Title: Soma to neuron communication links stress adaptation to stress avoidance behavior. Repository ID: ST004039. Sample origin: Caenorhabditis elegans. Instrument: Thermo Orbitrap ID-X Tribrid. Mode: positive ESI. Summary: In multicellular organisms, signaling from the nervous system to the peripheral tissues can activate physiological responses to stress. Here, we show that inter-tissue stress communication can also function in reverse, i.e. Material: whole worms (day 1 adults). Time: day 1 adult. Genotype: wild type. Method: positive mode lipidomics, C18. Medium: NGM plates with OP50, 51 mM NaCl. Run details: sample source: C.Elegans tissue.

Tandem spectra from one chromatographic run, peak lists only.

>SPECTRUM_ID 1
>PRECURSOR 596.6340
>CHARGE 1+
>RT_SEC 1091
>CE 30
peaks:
65.2250 Th / 961
87.2230 Th / 1000
409.0398 Th / 935

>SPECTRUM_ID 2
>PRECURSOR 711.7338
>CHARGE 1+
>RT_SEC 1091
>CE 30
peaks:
88.1122 Th / 201
102.1274 Th / 1000
306.0970 Th / 70
489.9809 Th / 67

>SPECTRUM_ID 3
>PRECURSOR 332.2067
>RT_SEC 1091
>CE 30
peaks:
73.5040 Th / 450
88.1119 Th / 1000
147.9168 Th / 490

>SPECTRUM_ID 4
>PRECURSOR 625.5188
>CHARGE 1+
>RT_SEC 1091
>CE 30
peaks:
88.8636 Th / 326
97.1007 Th / 292
119.1365 Th / 273
165.1274 Th / 802
203.1808 Th / 269
287.2744 Th / 479
326.3976 Th / 291
344.3743 Th / 255
383.3664 Th / 1000
413.1107 Th / 254

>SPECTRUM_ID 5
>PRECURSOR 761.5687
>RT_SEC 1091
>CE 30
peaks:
89.6425 Th / 231
184.0735 Th / 428
620.6002 Th / 273
761.5687 Th / 1000

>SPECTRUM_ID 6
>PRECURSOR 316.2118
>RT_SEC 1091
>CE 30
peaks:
65.7460 Th / 496
88.1121 Th / 1000
103.4041 Th / 717
115.6524 Th / 674
140.5079 Th / 538
247.1630 Th / 593
316.2141 Th / 697

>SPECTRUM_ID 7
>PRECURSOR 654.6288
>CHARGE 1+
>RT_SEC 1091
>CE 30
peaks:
270.2788 Th / 277
306.0530 Th / 292
347.0120 Th / 238
592.6037 Th / 1000

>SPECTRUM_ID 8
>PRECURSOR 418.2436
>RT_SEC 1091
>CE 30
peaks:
88.1120 Th / 1000
99.0433 Th / 254
101.0596 Th / 235
102.1270 Th / 261

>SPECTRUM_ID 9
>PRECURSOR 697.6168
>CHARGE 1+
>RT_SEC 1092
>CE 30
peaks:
88.1119 Th / 1000
109.1012 Th / 31
111.0436 Th / 45
114.9393 Th / 32
129.0543 Th / 49
184.0746 Th / 43

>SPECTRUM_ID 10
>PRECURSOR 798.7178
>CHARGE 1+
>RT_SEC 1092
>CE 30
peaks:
109.1012 Th / 243
184.0730 Th / 1000
226.7936 Th / 242
311.3754 Th / 288
591.2057 Th / 270

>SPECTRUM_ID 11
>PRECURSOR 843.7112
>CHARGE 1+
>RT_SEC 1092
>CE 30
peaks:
95.0854 Th / 41
109.1010 Th / 41
121.1011 Th / 51
184.0730 Th / 1000
238.2540 Th / 120
239.2557 Th / 63
250.2524 Th / 709
251.2564 Th / 365
268.2635 Th / 105
412.4189 Th / 46
633.6363 Th / 37
644.6372 Th / 43
645.6366 Th / 219
647.6453 Th / 66
663.6436 Th / 54
770.4790 Th / 41

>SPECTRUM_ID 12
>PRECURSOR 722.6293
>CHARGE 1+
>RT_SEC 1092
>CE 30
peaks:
143.1794 Th / 954
158.2063 Th / 884
242.7467 Th / 869
485.7780 Th / 935
595.2271 Th / 1000
